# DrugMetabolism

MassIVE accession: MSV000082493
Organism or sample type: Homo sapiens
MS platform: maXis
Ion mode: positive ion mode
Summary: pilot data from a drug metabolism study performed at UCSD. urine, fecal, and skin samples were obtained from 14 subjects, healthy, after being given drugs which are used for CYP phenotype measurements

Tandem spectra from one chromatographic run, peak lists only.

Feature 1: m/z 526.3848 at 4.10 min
#m/e, rel_int
526.3918, 100
438.0703, 9
429.2556, 9
369.1894, 11
299.1416, 12
270.1956, 10
216.9236, 13
199.1494, 8
188.1476, 9
170.8529, 9

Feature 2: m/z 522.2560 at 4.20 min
#m/e, rel_int
522.2570, 56
508.2857, 28
503.1845, 12
481.2330, 100
463.2177, 21
461.2037, 69
386.2801, 14
385.2780, 47
361.2784, 12
184.0694, 24

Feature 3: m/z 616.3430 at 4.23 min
#m/e, rel_int
616.3410, 43
558.0316, 29
539.9905, 28
532.2977, 27
477.9913, 29
439.2102, 27
313.2791, 100
290.9207, 25
269.2281, 24
227.9903, 31

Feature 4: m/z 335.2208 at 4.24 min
#m/e, rel_int
335.2230, 100
306.1728, 18
293.1726, 11
290.2009, 15
282.1180, 10
261.2578, 9
223.0425, 11
215.0837, 15
172.9814, 10
147.0743, 11

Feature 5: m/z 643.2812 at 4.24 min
#m/e, rel_int
606.3375, 37
464.2388, 48
463.2224, 60
386.2748, 37
357.0441, 36
339.2880, 100
304.0753, 40
283.0184, 55
167.0755, 38
102.0670, 36

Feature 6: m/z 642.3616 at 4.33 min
#m/e, rel_int
642.3698, 86
624.3711, 64
606.3577, 78
559.3232, 100
558.3161, 90
482.0981, 93
409.1507, 66
339.2941, 88
339.2628, 64
329.1886, 83

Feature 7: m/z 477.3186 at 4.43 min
#m/e, rel_int
477.3155, 53
462.3086, 17
397.2853, 11
340.2980, 23
339.2930, 100
308.2980, 11
261.1940, 12
249.1865, 11
149.1352, 9
127.1126, 10

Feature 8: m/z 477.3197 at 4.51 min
#m/e, rel_int
477.3199, 100
475.3267, 14
475.2680, 13
461.3251, 13
461.2070, 11
342.2110, 12
289.9467, 11
272.1528, 11
213.1315, 10
137.1328, 20

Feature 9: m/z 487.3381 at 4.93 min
#m/e, rel_int
487.3431, 100
485.3257, 43
485.2244, 8
468.3771, 7
449.3649, 7
431.3519, 8
405.2071, 7
306.2688, 10
129.0773, 8
97.1002, 9

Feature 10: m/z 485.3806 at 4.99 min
#m/e, rel_int
483.3689, 58
482.3487, 69
467.3777, 71
465.3504, 59
447.8974, 62
317.2787, 52
307.2604, 100
291.2320, 68
171.1397, 55
114.0992, 48

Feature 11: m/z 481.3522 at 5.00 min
#m/e, rel_int
481.3517, 100
479.3690, 17
449.3054, 5
447.3490, 7
429.3381, 6
423.3507, 7
406.3554, 6
339.2495, 7
319.2625, 6
301.2154, 5

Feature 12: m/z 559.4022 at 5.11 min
#m/e, rel_int
559.3973, 100
557.3787, 79
554.9863, 11
541.2971, 15
516.3399, 18
445.4026, 9
389.9754, 14
286.1580, 11
279.0951, 10
219.0679, 9

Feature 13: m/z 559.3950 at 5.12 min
#m/e, rel_int
559.3951, 100
557.3803, 78
557.3313, 15
556.3657, 11
521.4152, 10
387.1597, 9
384.1706, 9
372.3029, 9
303.0916, 9
246.1640, 11

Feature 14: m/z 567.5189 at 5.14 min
#m/e, rel_int
567.5182, 100
565.5771, 33
565.4122, 13
550.5113, 14
547.4411, 12
523.2211, 13
311.1508, 28
310.3071, 20
282.2781, 25
140.0717, 14

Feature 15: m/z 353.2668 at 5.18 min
#m/e, rel_int
353.2694, 100
349.3135, 6
332.3070, 18
331.3037, 41
331.1574, 6
329.1661, 7
313.2778, 5
199.0304, 5
147.0824, 10
77.0032, 10

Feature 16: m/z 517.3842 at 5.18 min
#m/e, rel_int
517.3912, 33
515.3660, 100
514.3563, 32
501.3978, 16
500.3759, 32
499.3846, 73
463.3574, 26
431.3139, 24
365.2495, 19
145.1048, 29

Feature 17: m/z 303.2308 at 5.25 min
#m/e, rel_int
303.2320, 100
284.2947, 1
270.8855, 2
255.1096, 2
229.8193, 1
227.1248, 2
207.1439, 2

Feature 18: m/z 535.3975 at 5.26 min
#m/e, rel_int
535.4013, 100
533.3835, 50
532.3657, 7
519.4078, 4
517.3938, 3
502.4093, 3
340.2574, 21
339.2511, 66
337.2386, 3
283.1925, 4

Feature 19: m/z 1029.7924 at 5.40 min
#m/e, rel_int
584.4004, 3
583.3972, 7
564.4265, 3
563.4262, 11
562.4150, 32
561.4134, 100
559.4006, 5
492.3747, 6
491.3718, 26
489.3594, 4

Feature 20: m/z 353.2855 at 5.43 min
#m/e, rel_int
349.3183, 39
332.3160, 45
331.3053, 75
313.2963, 100
303.2803, 32
208.0975, 39
176.9974, 32
147.0839, 58
142.9996, 59
86.1081, 36

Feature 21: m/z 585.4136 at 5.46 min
#m/e, rel_int
585.4116, 78
583.3972, 7
583.3150, 5
583.2569, 7
363.2386, 9
362.2346, 19
361.2334, 100
327.2254, 6
299.1470, 7
269.1518, 6

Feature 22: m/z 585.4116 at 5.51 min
#m/e, rel_int
585.4102, 100
583.3976, 6
582.3991, 3
363.2490, 3
362.2352, 21
361.2334, 83
339.2496, 7
337.2309, 5
299.1404, 9
140.0660, 3

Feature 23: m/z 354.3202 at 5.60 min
#m/e, rel_int
354.3189, 59
332.3128, 69
331.3042, 100
313.2927, 65
301.2533, 14
185.1615, 15
147.0830, 22
131.0920, 16
129.0745, 18
111.0631, 17

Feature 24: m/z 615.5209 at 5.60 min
#m/e, rel_int
613.4453, 96
554.5792, 20
547.3196, 19
449.3493, 23
437.4026, 21
339.2511, 40
338.2508, 25
337.2385, 100
335.2197, 55
299.2580, 20

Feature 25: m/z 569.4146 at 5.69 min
#m/e, rel_int
569.4186, 100
567.3980, 12
566.5824, 9
550.4598, 7
533.4609, 8
403.2717, 7
312.3108, 8
297.2490, 8
179.1441, 10
135.1187, 9

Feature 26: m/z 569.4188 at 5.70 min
#m/e, rel_int
569.4197, 100
567.5721, 9
551.4642, 12
533.3195, 11
327.3316, 9
310.3033, 15
282.2766, 18
282.2558, 18
281.2451, 20
245.2273, 21

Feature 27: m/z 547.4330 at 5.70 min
#m/e, rel_int
547.4302, 40
545.4191, 100
544.4103, 39
531.4308, 47
530.4214, 31
511.3345, 24
433.3246, 55
415.3138, 39
377.7839, 27
138.0993, 23

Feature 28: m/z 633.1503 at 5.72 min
#m/e, rel_int
633.1484, 100
631.4556, 6
631.3994, 3
373.1015, 9
372.1093, 3
357.0743, 3
356.0742, 3
335.2180, 3
299.2582, 3
223.0683, 4

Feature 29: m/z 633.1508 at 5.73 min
#m/e, rel_int
633.1508, 100
631.4536, 19
630.2380, 7
613.4388, 5
393.1440, 5
375.1058, 5
373.0975, 13
372.0934, 7
357.0646, 5
331.1110, 5

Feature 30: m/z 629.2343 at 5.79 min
#m/e, rel_int
629.2324, 43
627.2596, 9
517.2546, 9
343.1076, 44
342.0317, 9
337.1750, 8
333.1111, 15
332.1061, 23
331.1054, 100
283.1144, 13

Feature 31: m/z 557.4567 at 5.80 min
#m/e, rel_int
557.4629, 100
554.3707, 13
541.4414, 17
375.2203, 12
337.1545, 12
317.2108, 13
281.1047, 12
263.2392, 14
140.1161, 13
109.0987, 17

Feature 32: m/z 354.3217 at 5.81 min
#m/e, rel_int
354.3244, 35
332.3016, 26
331.3034, 100
313.2953, 16
137.0601, 13
123.1184, 13
117.0721, 18
103.0546, 17
77.0038, 13
75.0267, 19

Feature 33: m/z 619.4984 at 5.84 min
#m/e, rel_int
619.4899, 75
617.4774, 100
616.4650, 7
558.0205, 9
540.0060, 21
477.9926, 5
475.9977, 5
455.9845, 5
339.2533, 11
337.2358, 20

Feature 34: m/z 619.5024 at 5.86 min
#m/e, rel_int
617.4766, 100
558.0165, 11
540.0078, 32
477.9880, 6
475.9874, 10
413.9729, 6
393.9734, 8
339.2539, 16
337.2365, 20
254.9240, 7

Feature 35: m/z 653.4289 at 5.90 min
#m/e, rel_int
653.4194, 59
651.4222, 55
619.4271, 33
393.1976, 61
392.1940, 20
391.2014, 100
373.1883, 50
371.1758, 23
279.9368, 18
174.9978, 17

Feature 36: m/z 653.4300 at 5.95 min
#m/e, rel_int
653.4263, 40
619.4302, 16
616.4127, 13
394.2010, 17
393.1909, 45
391.1967, 100
375.1817, 43
373.1864, 55
281.2477, 25
242.1382, 13

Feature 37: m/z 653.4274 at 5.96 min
#m/e, rel_int
653.4248, 54
651.4062, 21
619.4304, 21
393.1921, 68
392.2019, 49
391.1984, 100
375.1914, 22
374.1878, 28
373.1836, 54
371.1755, 28

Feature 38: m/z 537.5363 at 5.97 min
#m/e, rel_int
537.5421, 78
533.3352, 10
515.3505, 9
454.7877, 12
420.4020, 10
317.2119, 13
299.3071, 67
283.2817, 38
282.2807, 100
281.2963, 37

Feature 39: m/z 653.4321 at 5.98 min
#m/e, rel_int
620.4640, 13
619.4240, 14
591.4026, 12
467.1347, 13
393.2005, 27
392.2037, 31
391.2003, 100
373.1902, 41
190.9023, 11
185.0108, 17

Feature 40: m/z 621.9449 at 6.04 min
#m/e, rel_int
619.4933, 100
558.0167, 10
541.0072, 7
540.0056, 21
477.9892, 12
475.9958, 7
413.9801, 6
393.9666, 9
373.9615, 6
339.2527, 19

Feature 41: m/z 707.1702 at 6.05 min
#m/e, rel_int
707.1686, 100
703.5240, 3
447.1262, 3
375.1060, 2
374.0974, 3
373.0997, 4
372.0982, 2
355.0724, 4
299.0596, 2
225.0453, 2

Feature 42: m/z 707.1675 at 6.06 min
#m/e, rel_int
707.1669, 100
646.6262, 5
589.3875, 3
495.2572, 3
447.1022, 4
371.1089, 5
358.0789, 6
355.0679, 4
301.0691, 5
83.0213, 3

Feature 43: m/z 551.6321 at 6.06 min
#m/e, rel_int
551.6320, 100
534.4575, 16
533.4617, 19
517.4542, 16
498.4390, 15
317.2458, 14
298.3495, 28
295.2859, 16
193.0795, 15
184.8934, 17

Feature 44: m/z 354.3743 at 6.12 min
#m/e, rel_int
354.3758, 100
352.7634, 10
352.3543, 18
351.8424, 11
332.9248, 13
295.1457, 9
287.1216, 9
284.3004, 22
181.0836, 14
80.9456, 26

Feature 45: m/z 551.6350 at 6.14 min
#m/e, rel_int
551.6371, 100
535.4641, 17
515.4399, 20
510.9924, 23
496.2426, 18
387.2049, 17
298.3504, 38
290.9557, 17
282.2874, 18
251.2562, 20

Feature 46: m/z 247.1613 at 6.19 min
#m/e, rel_int
207.1509, 10
206.1375, 10
181.9752, 10
165.1092, 8
163.9737, 9
148.0923, 13
125.0886, 20
124.0870, 100
121.9740, 10
82.9440, 10

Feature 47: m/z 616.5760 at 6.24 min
#m/e, rel_int
616.5803, 68
559.5157, 34
558.0128, 47
540.0034, 100
393.9698, 61
339.2424, 61
333.9499, 39
331.9476, 34
267.9390, 43
263.2342, 37

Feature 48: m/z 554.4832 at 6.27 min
#m/e, rel_int
552.6315, 29
552.3615, 21
551.6292, 100
535.4667, 17
517.4579, 19
489.8235, 12
263.2206, 12
236.9194, 13
175.1516, 12
107.9683, 22

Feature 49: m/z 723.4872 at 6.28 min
#m/e, rel_int
686.4362, 42
686.3543, 4
685.4327, 100
664.4609, 15
663.4493, 18
663.3770, 3
607.3930, 9
551.3384, 7
496.2824, 4
332.1947, 4

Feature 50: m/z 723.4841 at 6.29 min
#m/e, rel_int
687.4351, 11
686.4391, 34
685.4362, 100
685.3223, 2
664.4495, 3
663.4570, 9
608.4007, 3
607.3933, 3
551.3318, 7
495.2628, 4

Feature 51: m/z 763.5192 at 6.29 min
#m/e, rel_int
761.6174, 10
728.0648, 11
721.3760, 9
597.4671, 13
577.4664, 11
534.8207, 12
424.7706, 9
344.8177, 8
203.9792, 9
101.0713, 100

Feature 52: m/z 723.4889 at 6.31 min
#m/e, rel_int
687.4404, 7
686.4375, 36
685.4362, 100
664.4609, 14
663.4598, 18
608.3926, 4
607.3894, 6
551.3288, 4
495.2645, 6
439.2043, 3

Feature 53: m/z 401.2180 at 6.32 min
#m/e, rel_int
399.3113, 30
399.2186, 16
386.9741, 16
353.6764, 36
353.1813, 30
352.6810, 100
244.8446, 15
190.9028, 17
82.9437, 18
80.9463, 32

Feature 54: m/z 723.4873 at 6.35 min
#m/e, rel_int
687.4439, 4
686.4350, 23
685.4375, 65
666.4586, 4
665.4619, 15
664.4593, 44
663.4548, 100
607.3897, 13
551.3277, 5
495.2700, 4

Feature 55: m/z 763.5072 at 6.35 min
#m/e, rel_int
761.5332, 11
601.4777, 15
547.6625, 10
371.1122, 12
346.7922, 9
284.0287, 12
268.8212, 9
257.0087, 11
234.9090, 11
101.0697, 100

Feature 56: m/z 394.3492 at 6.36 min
#m/e, rel_int
394.3470, 100
338.3405, 9
323.2598, 8
254.8295, 11
252.9329, 11
209.9091, 11
199.0751, 10
130.9963, 9
115.9691, 10
107.9666, 20

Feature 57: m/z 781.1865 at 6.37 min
#m/e, rel_int
781.1880, 100
663.4562, 7
446.1313, 6
429.0865, 6
373.0980, 6
371.0998, 14
356.0631, 8
341.0183, 5
268.9868, 6
184.0741, 20

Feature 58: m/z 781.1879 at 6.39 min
#m/e, rel_int
781.1875, 100
446.1276, 6
430.0918, 5
373.1042, 8
372.1093, 10
371.1060, 11
357.0638, 5
268.9971, 5
225.0616, 6
184.0745, 9

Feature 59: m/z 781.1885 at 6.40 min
#m/e, rel_int
781.1899, 100
432.0895, 4
430.0898, 5
373.1024, 7
372.1053, 9
371.0965, 4
356.0717, 12
355.0724, 6
297.0830, 5
224.0696, 4

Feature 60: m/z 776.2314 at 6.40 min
#m/e, rel_int
445.1177, 45
429.0928, 51
373.1020, 42
372.1076, 54
371.1045, 100
359.0307, 32
357.0724, 35
355.0670, 91
267.0004, 28
223.0605, 68

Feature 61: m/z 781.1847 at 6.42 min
#m/e, rel_int
781.1899, 100
507.0847, 6
482.9987, 5
430.0919, 5
429.0912, 6
402.7449, 6
372.1008, 13
371.1026, 22
355.0628, 13
184.0760, 9

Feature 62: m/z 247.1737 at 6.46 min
#m/e, rel_int
247.1698, 21
236.9072, 10
190.1112, 8
189.1126, 14
165.1191, 15
148.0945, 11
125.0903, 31
124.0860, 100
122.0921, 8
80.9475, 11

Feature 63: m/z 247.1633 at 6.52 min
#m/e, rel_int
222.8591, 6
189.1141, 17
166.9553, 5
166.1098, 10
165.1162, 8
125.0879, 6
124.0862, 100
107.9646, 8
93.0723, 15
80.9485, 15

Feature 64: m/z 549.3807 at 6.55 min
#m/e, rel_int
549.3853, 100
547.2089, 35
472.3594, 33
449.7392, 33
444.9465, 33
299.3478, 31
298.3468, 32
210.8147, 61
174.9402, 30
82.0076, 35

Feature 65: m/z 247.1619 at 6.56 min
#m/e, rel_int
247.1650, 34
219.8705, 5
206.1419, 13
165.1116, 9
163.9645, 6
125.0872, 6
124.0870, 100
118.9651, 5
117.9610, 5
80.9458, 12

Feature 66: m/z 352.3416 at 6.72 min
#m/e, rel_int
330.3202, 23
329.3255, 100
329.2951, 11
261.1547, 9
143.1253, 8
135.9733, 7
101.0766, 13
97.0675, 9
87.0582, 9
75.0182, 7

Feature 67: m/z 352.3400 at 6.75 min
#m/e, rel_int
352.3392, 58
331.3360, 16
330.3280, 35
329.3269, 100
198.1796, 13
145.1062, 15
100.0622, 15
99.0640, 14
90.9746, 17
75.0258, 16

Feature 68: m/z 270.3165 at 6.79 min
#m/e, rel_int
270.3179, 100
223.0129, 7
193.1227, 7

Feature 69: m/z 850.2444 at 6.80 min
#m/e, rel_int
446.1176, 28
445.1151, 21
429.0869, 22
371.0998, 100
359.0302, 18
357.0657, 27
356.0734, 43
355.0682, 56
341.0173, 17
281.0533, 24

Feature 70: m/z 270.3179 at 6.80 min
#m/e, rel_int
270.3179, 100
153.1291, 6
152.8340, 5
100.0724, 7
82.9456, 6

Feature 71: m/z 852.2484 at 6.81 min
#m/e, rel_int
852.2371, 27
445.1275, 27
429.0906, 29
372.1025, 66
371.0980, 95
359.0288, 43
357.0669, 48
355.0708, 100
299.0656, 31
297.0844, 26

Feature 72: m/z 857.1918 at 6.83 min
#m/e, rel_int
857.2045, 55
855.2079, 100
813.2669, 9
683.6302, 9
540.9030, 8
480.8484, 9
457.9324, 8
433.0668, 9
309.0917, 9
254.8470, 8

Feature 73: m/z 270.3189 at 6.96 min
#m/e, rel_int
270.3151, 100
254.2527, 22
135.0028, 5
132.9858, 6

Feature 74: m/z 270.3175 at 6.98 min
#m/e, rel_int
270.3195, 100
228.0561, 7
225.0324, 7
186.2196, 8

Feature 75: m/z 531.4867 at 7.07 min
#m/e, rel_int
531.4905, 100
529.4019, 9
394.7736, 5
300.8911, 5
203.0561, 5
196.8660, 8
184.8875, 5
126.0297, 5
107.9660, 7
80.9459, 14

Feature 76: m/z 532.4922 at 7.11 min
#m/e, rel_int
532.4943, 100
487.8133, 53
471.7919, 33
389.9789, 26
363.8797, 36
307.7999, 27
294.9326, 26
242.9401, 27
238.9036, 35
196.8674, 44

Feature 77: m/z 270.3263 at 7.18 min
#m/e, rel_int
254.2467, 100
241.1446, 30
186.2186, 22
132.9948, 42
80.9407, 29

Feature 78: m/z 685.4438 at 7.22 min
#m/e, rel_int
683.3472, 78
470.3520, 100
464.8802, 100
379.9203, 76
370.8362, 80
359.0291, 94
355.0614, 73
341.0232, 73
313.1211, 84
246.8962, 78

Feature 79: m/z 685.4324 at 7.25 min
#m/e, rel_int
685.4329, 100
683.3700, 8
598.2965, 8
505.3492, 8
443.2177, 8
280.8380, 10
239.0938, 11
216.9199, 9
211.0947, 8
148.9363, 8

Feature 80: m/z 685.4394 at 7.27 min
#m/e, rel_int
685.4390, 100
541.3281, 8
517.9005, 10
420.7761, 9
398.9571, 11
294.9392, 9
243.9375, 8
228.9871, 10
221.0810, 18
142.0054, 9

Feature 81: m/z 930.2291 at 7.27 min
#m/e, rel_int
930.2269, 100
872.6943, 17
702.7997, 21
592.7533, 18
430.0861, 16
373.1094, 17
371.1042, 17
356.0771, 27
355.0647, 22
300.0711, 19

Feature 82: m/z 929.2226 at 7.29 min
#m/e, rel_int
929.2248, 100
891.2358, 25
445.1307, 33
431.0984, 49
373.0962, 51
372.1028, 28
360.0249, 31
356.0720, 32
290.9474, 25
216.9189, 52

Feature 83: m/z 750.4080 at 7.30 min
#m/e, rel_int
712.3958, 15
711.3875, 26
710.3862, 21
709.3759, 100
485.5759, 9
331.1443, 9
226.9565, 9
225.9552, 10
216.9250, 12
206.9061, 10

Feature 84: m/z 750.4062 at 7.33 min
#m/e, rel_int
750.4096, 7
713.3837, 6
712.3652, 18
711.3798, 68
710.3870, 39
709.3807, 100
693.3564, 10
682.6764, 8
655.3112, 7
394.1908, 6

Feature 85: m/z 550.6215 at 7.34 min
#m/e, rel_int
548.3909, 64
529.9644, 72
480.0435, 76
227.9540, 67
216.9258, 84
211.8972, 84
184.8946, 100
142.9382, 93
90.9732, 74
80.9441, 88

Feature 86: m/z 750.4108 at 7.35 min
#m/e, rel_int
712.3829, 26
711.3738, 53
710.3859, 45
709.3798, 100
693.3505, 14
451.8385, 4
315.0530, 4
206.8963, 5
170.8950, 5
132.9867, 4

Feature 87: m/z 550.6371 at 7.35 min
#m/e, rel_int
550.6342, 100
547.2737, 4
298.3344, 4
284.8228, 3
258.8185, 3
243.9394, 3
216.9273, 11
206.8903, 4
142.9420, 7
120.9694, 4

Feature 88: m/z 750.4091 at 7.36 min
#m/e, rel_int
713.3866, 6
712.3934, 17
711.3815, 46
710.3834, 39
709.3822, 100
695.3391, 6
694.3439, 7
693.3521, 7
158.9636, 6
80.9466, 7

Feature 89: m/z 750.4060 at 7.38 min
#m/e, rel_int
713.3752, 5
712.3798, 27
711.3782, 83
710.3857, 51
709.3808, 100
695.3575, 6
694.3503, 7
693.3512, 15
631.4274, 6
471.1515, 6

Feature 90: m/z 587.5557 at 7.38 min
#m/e, rel_int
587.5500, 100
586.0464, 7
585.4456, 16
584.6467, 9
298.8124, 7
280.8845, 8
216.9264, 12
209.9798, 6
162.9048, 6
158.9633, 9

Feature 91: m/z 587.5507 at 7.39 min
#m/e, rel_int
587.5551, 100
585.4470, 14
567.4398, 12
529.3926, 11
459.3254, 8
410.8333, 9
383.0821, 8
347.9766, 12
324.9293, 8
290.9569, 8

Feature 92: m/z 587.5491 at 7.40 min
#m/e, rel_int
587.5541, 100
586.0483, 6
585.4432, 19
468.2328, 7
389.8576, 5
299.1523, 5
226.9533, 10
216.9281, 15
200.9429, 5
90.9748, 5

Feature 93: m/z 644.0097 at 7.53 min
#m/e, rel_int
644.0089, 100
602.0211, 7
566.8365, 7
454.8887, 7
397.2438, 12
333.8426, 7
315.8693, 7
288.8111, 8
287.8898, 8
131.9293, 7
